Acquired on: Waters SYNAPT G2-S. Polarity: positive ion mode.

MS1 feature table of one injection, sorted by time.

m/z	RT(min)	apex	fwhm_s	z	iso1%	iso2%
359.239	22.84	3.1e2	20	-	-	-
165.113	22.84	2.9e2	29	-	-	-
184.995	22.84	1.9e2	6	-	-	-
287.047	22.84	1.6e2	10	-	-	-
355.069	22.84	1.5e2	39	-	-	-
335.340	22.87	2.3e2	10	-	-	-
195.185	22.87	2.2e2	8	-	-	-
688.194	22.87	1.8e2	31	-	-	-
465.003	22.87	1.5e2	15	-	-	-
348.323	22.89	3.5e2	18	-	-	-
258.277	22.89	3.5e2	9	-	-	-
835.237	22.89	3.3e2	29	-	-	-
658.509	22.89	1.6e2	10	-	-	-
834.248	22.91	3.4e2	5	-	-	-
170.128	22.91	3.0e2	5	-	-	-
107.061	22.91	2.0e2	10	-	-	-
209.153	22.92	2.0e2	14	-	-	-
312.191	22.92	1.8e2	7	-	-	-
267.038	22.92	1.6e2	18	-	-	-
663.457	22.92	1.5e2	11	-	-	-
429.238	22.92	1.4e2	19	-	-	-
376.355	22.92	1.3e2	6	-	-	-
287.038	22.94	3.0e2	17	-	-	-
241.271	22.94	2.9e2	25	-	-	-
663.448	22.94	2.0e2	12	-	-	-
160.046	22.94	1.6e2	20	-	-	-
145.026	22.96	4.3e2	6	-	-	-
280.096	22.96	2.3e2	6	-	-	-
480.975	22.96	1.8e2	12	-	-	-
551.627	22.96	1.8e2	7	-	-	-
257.966	22.96	1.4e2	11	-	-	-
711.210	22.97	3.5e2	26	1	51	-
800.240	22.99	3.2e2	7	1	72	-
258.280	22.99	2.3e2	15	-	-	-
761.207	22.99	2.1e2	12	-	-	-
389.014	22.99	2.0e2	13	-	-	-
247.004	23.01	3.3e2	15	-	-	-
324.985	23.01	2.5e2	17	-	-	-
637.461	23.01	1.8e2	12	-	-	-
100.971	23.01	1.5e2	24	-	-	-
835.238	23.03	2.9e2	12	-	-	-
612.180	23.03	2.9e2	21	1	40	-
228.007	23.03	1.7e2	13	-	-	-
173.079	23.03	1.4e2	30	-	-	-
175.133	23.04	2.5e2	14	-	-	-
570.598	23.04	1.6e2	8	-	-	-
132.056	23.04	1.3e2	18	-	-	-
536.162	23.06	3.9e2	3	-	-	-
170.130	23.06	2.7e2	6	-	-	-
309.008	23.06	2.5e2	14	-	-	-
687.207	23.06	1.7e2	6	-	-	-
155.974	23.06	1.3e2	30	-	-	-
125.071	23.08	1.5e2	21	-	-	-
359.242	23.09	3.6e2	5	-	-	-
149.026	23.09	1.5e2	9	-	-	-
368.019	23.09	1.3e2	18	-	-	-
116.986	23.11	2.0e2	6	-	-	-
346.308	23.11	1.8e2	12	-	-	-
363.372	23.11	1.5e2	12	-	-	-
171.149	23.14	4.9e2	6	-	-	-
694.181	23.14	2.0e2	11	-	-	-
725.522	23.14	1.9e2	8	-	-	-
231.124	23.14	1.4e2	10	-	-	-
225.021	23.14	1.4e2	7	-	-	-
125.106	23.16	1.5e2	20	-	-	-
286.043	23.17	4.4e2	61	-	-	-
832.221	23.17	2.1e2	19	-	-	-
199.178	23.17	1.3e2	12	-	-	-
550.620	23.19	3.2e2	12	-	-	-
762.217	23.19	2.4e2	8	-	-	-
420.963	23.19	2.0e2	6	-	-	-
125.082	23.19	1.4e2	26	-	-	-
710.213	23.23	2.8e2	13	-	-	-
834.223	23.23	2.5e2	11	-	-	-
705.126	23.23	1.7e2	9	-	-	-
281.050	23.23	1.7e2	26	-	-	-
173.078	23.23	1.4e2	11	-	-	-
260.955	23.23	1.4e2	16	-	-	-
310.199	23.23	1.3e2	29	-	-	-
549.415	23.24	1.5e2	8	-	-	-
472.450	23.24	1.5e2	6	-	-	-
374.338	23.24	1.4e2	8	-	-	-
217.104	23.26	3.5e2	18	-	-	-
287.040	23.26	2.8e2	8	-	-	-
420.969	23.26	2.7e2	17	-	-	-
214.954	23.26	2.5e2	32	-	-	-
182.998	23.26	2.0e2	13	-	-	-
711.201	23.28	3.4e2	14	1	34	-
613.180	23.28	2.8e2	5	-	-	-
101.019	23.28	2.3e2	8	-	-	-
155.974	23.28	2.0e2	7	-	-	-
324.984	23.28	1.5e2	10	-	-	-
413.264	23.29	2.5e2	16	-	-	-
209.170	23.29	1.8e2	19	-	-	-
170.128	23.31	3.6e2	8	-	-	-
612.186	23.31	2.8e2	5	-	-	-
799.236	23.31	2.4e2	18	-	-	-
194.155	23.31	2.2e2	9	-	-	-
331.209	23.31	1.7e2	6	-	-	-
614.477	23.31	1.7e2	9	-	-	-
341.015	23.31	1.7e2	14	-	-	-
166.098	23.33	1.8e2	17	-	-	-
399.245	23.33	1.6e2	15	-	-	-
145.027	23.35	3.9e2	19	-	-	-
762.224	23.36	1.8e2	13	-	-	-
161.041	23.36	1.6e2	37	-	-	-
355.284	23.36	1.3e2	14	-	-	-
751.238	23.38	4.7e2	10	-	-	-
287.039	23.38	2.6e2	12	-	-	-
165.051	23.41	4.0e2	5	-	-	-
207.122	23.41	2.0e2	14	-	-	-
174.127	23.41	1.7e2	8	-	-	-
376.354	23.41	1.4e2	9	-	-	-
779.149	23.41	1.4e2	24	-	-	-
464.998	23.41	1.3e2	24	-	-	-
230.247	23.43	2.1e2	30	-	-	-
116.986	23.43	2.0e2	22	-	-	-
355.067	23.43	1.9e2	9	-	-	-
835.242	23.43	1.6e2	10	-	-	-
240.003	23.43	1.5e2	10	-	-	-
780.147	23.43	1.3e2	17	-	-	-
570.452	23.43	1.3e2	27	-	-	-
169.133	23.44	3.4e2	21	-	-	-
800.252	23.44	3.2e2	8	-	-	-
404.993	23.44	2.8e2	12	-	-	-
526.429	23.44	1.6e2	12	-	-	-
715.158	23.44	1.6e2	32	-	-	-
200.987	23.44	1.5e2	27	-	-	-
280.095	23.46	2.3e2	3	-	-	-
688.198	23.46	2.0e2	12	-	-	-
536.160	23.46	2.0e2	20	-	-	-
402.411	23.46	1.4e2	21	-	-	-
375.214	23.48	2.5e2	14	-	-	-
242.283	23.48	1.9e2	17	-	-	-
681.495	23.48	1.7e2	6	-	-	-
779.143	23.48	1.5e2	8	-	-	-
338.962	23.49	2.1e2	10	-	-	-
687.197	23.51	4.1e2	37	-	-	-
686.187	23.51	2.4e2	10	-	-	-
257.966	23.51	1.6e2	44	-	-	-
346.307	23.51	1.6e2	8	-	-	-
173.078	23.51	1.5e2	11	-	-	-
332.354	23.51	1.4e2	12	-	-	-
123.040	23.51	1.4e2	15	-	-	-
175.132	23.53	3.4e2	6	-	-	-
615.447	23.55	1.7e2	15	-	-	-
551.630	23.56	2.2e2	8	-	-	-
308.010	23.56	2.2e2	7	-	-	-
722.502	23.56	1.4e2	12	-	-	-
241.990	23.58	3.8e2	7	-	-	-
324.989	23.58	2.2e2	15	-	-	-
460.477	23.58	1.6e2	46	-	-	-
192.138	23.58	1.3e2	11	-	-	-
693.178	23.60	4.0e2	31	-	-	-
286.041	23.60	3.9e2	5	-	-	-
149.023	23.61	3.6e2	11	-	-	-
570.593	23.61	2.0e2	5	-	-	-
195.184	23.61	1.4e2	8	-	-	-
833.229	23.63	4.5e2	17	-	-	-
184.995	23.63	1.9e2	11	-	-	-
126.998	23.63	1.6e2	13	-	-	-
711.204	23.65	3.4e2	5	-	-	-
383.000	23.65	1.9e2	8	-	-	-
761.203	23.65	1.8e2	8	-	-	-
160.045	23.65	1.6e2	46	-	-	-
613.183	23.65	1.3e2	23	-	-	-
258.995	23.68	1.9e2	18	-	-	-
173.080	23.68	1.5e2	8	-	-	-
802.239	23.69	2.4e2	25	-	-	-
200.972	23.69	2.2e2	9	-	-	-
694.176	23.69	2.0e2	12	-	-	-
393.295	23.69	1.5e2	8	-	-	-
310.199	23.69	1.3e2	10	-	-	-
247.165	23.71	2.3e2	15	-	-	-
536.162	23.71	2.2e2	15	-	-	-
368.424	23.71	1.9e2	19	-	-	-
195.122	23.71	1.4e2	24	-	-	-
752.225	23.73	2.6e2	12	-	-	-
335.342	23.73	1.9e2	16	-	-	-
480.975	23.73	1.8e2	9	-	-	-
174.089	23.73	1.5e2	10	-	-	-
375.210	23.75	1.7e2	38	-	-	-
388.392	23.76	3.7e2	15	-	-	-
801.250	23.76	2.6e2	8	1	54	-
241.984	23.78	4.3e2	9	-	-	-
799.238	23.78	3.8e2	3	-	-	-
835.234	23.78	3.4e2	22	-	-	-
753.229	23.78	2.2e2	16	-	-	-
187.127	23.78	2.0e2	9	-	-	-
551.624	23.78	1.7e2	10	-	-	-
332.355	23.78	1.6e2	10	-	-	-
761.215	23.80	4.4e2	35	-	-	-
324.984	23.80	1.7e2	26	-	-	-
281.050	23.80	1.5e2	18	-	-	-
209.173	23.81	1.5e2	26	-	-	-
402.409	23.81	1.3e2	13	-	-	-
287.039	23.83	3.2e2	14	-	-	-
359.240	23.83	2.4e2	7	-	-	-
526.427	23.83	1.5e2	19	-	-	-
836.231	23.85	2.6e2	5	-	-	-
346.310	23.85	1.8e2	54	-	-	-
688.192	23.85	1.8e2	20	-	-	-
399.249	23.87	2.6e2	31	-	-	-
230.248	23.88	2.9e2	11	-	-	-
247.003	23.88	2.9e2	17	-	-	-
800.254	23.88	2.0e2	8	-	-	-
287.044	23.88	1.8e2	13	-	-	-
280.979	23.88	1.4e2	16	-	-	-
161.042	23.90	2.0e2	6	-	-	-
224.024	23.90	1.6e2	23	-	-	-
836.242	23.90	1.5e2	19	-	-	-
312.195	23.90	1.3e2	4	-	-	-
612.182	23.92	2.6e2	27	-	-	-
214.955	23.92	2.3e2	13	-	-	-
460.479	23.92	1.8e2	8	-	-	-
247.169	23.92	1.5e2	9	-	-	-
324.989	23.95	1.8e2	16	-	-	-
762.210	23.95	1.6e2	16	-	-	-
123.040	23.96	2.0e2	25	-	-	-
802.236	23.96	1.8e2	15	-	-	-
247.000	23.96	1.6e2	6	-	-	-
101.949	23.98	2.0e2	20	-	-	-
464.998	23.98	1.7e2	24	-	-	-
637.460	23.98	1.4e2	18	-	-	-
835.244	24.00	2.6e2	9	-	-	-
688.199	24.00	2.2e2	10	-	-	-
199.180	24.00	2.0e2	12	-	-	-
610.172	24.00	1.8e2	9	-	-	-
359.242	24.01	2.9e2	8	-	-	-
404.988	24.01	2.8e2	6	-	-	-
611.185	24.01	2.5e2	23	-	-	-
389.012	24.01	1.9e2	24	-	-	-
269.302	24.01	1.6e2	27	-	-	-
637.971	24.01	1.3e2	15	-	-	-
801.235	24.03	2.7e2	13	-	-	-
102.009	24.03	2.2e2	20	-	-	-
368.420	24.03	2.0e2	9	-	-	-
340.987	24.03	1.6e2	28	-	-	-
226.176	24.03	1.4e2	7	-	-	-
144.102	24.03	1.3e2	40	-	-	-
226.180	24.05	3.8e2	29	-	-	-
338.970	24.07	1.9e2	9	-	-	-
366.406	24.07	1.7e2	6	-	-	-
526.430	24.07	1.4e2	11	-	-	-
243.022	24.08	2.5e2	15	-	-	-
593.437	24.08	1.8e2	29	-	-	-
279.279	24.08	1.8e2	11	-	-	-
143.038	24.10	2.7e2	3	-	-	-
383.999	24.10	2.7e2	7	-	-	-
753.226	24.10	1.7e2	10	-	-	-
694.180	24.12	2.5e2	30	-	-	-
536.163	24.12	1.9e2	7	-	-	-
399.244	24.12	1.8e2	17	-	-	-
173.078	24.12	1.6e2	30	-	-	-
206.141	24.12	1.4e2	6	-	-	-
359.236	24.13	2.7e2	8	-	-	-
404.991	24.13	2.7e2	10	-	-	-
762.215	24.13	2.5e2	5	-	-	-
715.158	24.13	2.2e2	18	-	-	-
659.475	24.13	1.7e2	20	-	-	-
214.953	24.13	1.7e2	8	-	-	-
267.034	24.13	1.6e2	12	-	-	-
158.012	24.15	4.4e2	71	-	-	-
170.130	24.15	2.8e2	15	-	-	-
335.339	24.15	2.3e2	8	-	-	-
612.177	24.15	2.0e2	13	-	-	-
209.171	24.15	1.7e2	18	-	-	-
184.995	24.15	1.4e2	30	-	-	-
753.241	24.15	1.3e2	5	-	-	-
711.206	24.17	4.3e2	17	-	-	-
800.243	24.17	4.2e2	14	-	-	-
228.007	24.17	1.8e2	14	-	-	-
570.593	24.17	1.8e2	15	-	-	-
537.164	24.17	1.4e2	27	-	-	-
685.187	24.19	3.7e2	9	-	-	-
170.128	24.19	3.1e2	11	-	-	-
125.019	24.19	2.1e2	6	-	-	-
761.204	24.19	2.0e2	10	-	-	-
460.475	24.19	2.0e2	13	-	-	-
613.180	24.19	1.8e2	12	-	-	-
139.914	24.19	1.7e2	12	-	-	-
300.023	24.19	1.6e2	13	-	-	-
143.018	24.21	3.9e2	5	-	-	-
308.013	24.21	2.7e2	16	-	-	-
693.168	24.21	2.1e2	6	-	-	-
355.068	24.21	1.7e2	7	-	-	-
349.327	24.21	1.5e2	10	-	-	-
262.979	24.23	4.5e2	21	-	-	-
171.148	24.23	3.9e2	39	-	-	-
160.045	24.23	1.5e2	38	-	-	-
244.019	24.23	1.4e2	15	-	-	-
187.125	24.25	2.9e2	15	-	-	-
413.264	24.25	2.7e2	20	-	-	-
310.201	24.25	2.4e2	14	-	-	-
166.098	24.25	1.9e2	13	-	-	-
116.985	24.25	1.5e2	8	-	-	-
368.424	24.25	1.4e2	9	-	-	-
323.987	24.25	1.3e2	20	-	-	-
399.249	24.27	1.9e2	11	-	-	-
401.216	24.27	1.6e2	20	-	-	-
271.165	24.27	1.4e2	19	-	-	-
388.389	24.30	2.5e2	20	-	-	-
258.995	24.30	2.2e2	5	-	-	-
306.308	24.32	4.0e2	11	-	-	-
266.035	24.32	3.8e2	12	-	-	-
762.202	24.32	1.5e2	4	-	-	-
143.041	24.35	1.8e2	15	-	-	-
802.241	24.37	1.8e2	21	-	-	-
155.973	24.37	1.7e2	35	-	-	-
487.511	24.37	1.5e2	10	-	-	-
658.514	24.39	1.7e2	5	-	-	-
571.423	24.39	1.6e2	8	-	-	-
376.355	24.39	1.5e2	12	-	-	-
694.180	24.40	2.9e2	10	-	-	-
834.252	24.40	2.5e2	10	-	-	-
392.244	24.40	1.4e2	18	-	-	-
344.982	24.40	1.4e2	17	-	-	-
258.996	24.42	2.1e2	10	-	-	-
207.123	24.42	2.0e2	10	-	-	-
286.336	24.42	1.8e2	14	-	-	-
429.239	24.42	1.5e2	13	-	-	-
214.953	24.42	1.5e2	18	-	-	-
125.107	24.42	1.3e2	31	-	-	-
281.051	24.44	2.2e2	6	-	-	-
611.175	24.44	1.8e2	6	-	-	-
367.023	24.44	1.5e2	9	-	-	-
143.037	24.45	4.4e2	10	-	-	-
158.011	24.45	4.1e2	12	-	-	-
171.151	24.45	3.0e2	8	-	-	-
384.994	24.45	1.8e2	6	-	-	-
687.209	24.48	2.4e2	10	-	-	-
464.998	24.48	1.7e2	17	-	-	-
203.062	24.48	1.3e2	18	-	-	-
711.200	24.50	3.8e2	30	-	-	-
154.087	24.52	1.4e2	13	-	-	-
832.225	24.53	4.1e2	9	-	-	-
323.992	24.53	2.2e2	16	-	-	-
359.243	24.53	2.1e2	8	-	-	-
367.017	24.53	1.6e2	15	-	-	-
763.215	24.55	1.6e2	14	-	-	-
354.284	24.57	4.2e2	21	-	-	-
348.327	24.57	2.4e2	8	-	-	-
284.042	24.57	2.3e2	8	-	-	-
324.985	24.57	2.1e2	5	-	-	-
279.279	24.57	1.3e2	12	-	-	-
230.248	24.59	1.7e2	7	-	-	-
269.303	24.59	1.6e2	17	-	-	-
228.009	24.59	1.5e2	6	-	-	-
242.285	24.60	1.5e2	8	-	-	-
346.311	24.62	1.9e2	9	-	-	-
215.125	24.62	1.6e2	10	-	-	-
360.956	24.62	1.4e2	6	-	-	-
271.164	24.62	1.3e2	12	-	-	-
459.476	24.64	3.7e2	9	-	-	-
241.271	24.64	2.5e2	7	-	-	-
287.043	24.64	2.4e2	20	-	-	-
686.208	24.64	2.2e2	6	-	-	-
309.015	24.65	1.4e2	9	-	-	-
242.986	24.67	4.0e2	8	-	-	-
194.155	24.67	2.9e2	12	-	-	-
287.038	24.69	1.9e2	7	-	-	-
126.999	24.69	1.8e2	15	-	-	-
694.174	24.71	1.7e2	9	-	-	-
658.504	24.71	1.5e2	18	-	-	-
375.216	24.72	1.9e2	9	-	-	-
143.037	24.75	3.5e2	18	-	-	-
611.173	24.75	2.0e2	10	-	-	-
209.155	24.77	2.9e2	9	-	-	-
327.381	24.77	1.9e2	9	-	-	-
344.982	24.77	1.7e2	9	-	-	-
570.454	24.79	1.6e2	14	-	-	-
460.473	24.82	1.6e2	5	-	-	-
584.474	24.84	1.4e2	13	-	-	-
423.196	24.85	2.3e2	11	-	-	-
715.157	24.87	1.5e2	14	-	-	-
800.251	24.89	2.6e2	5	-	-	-
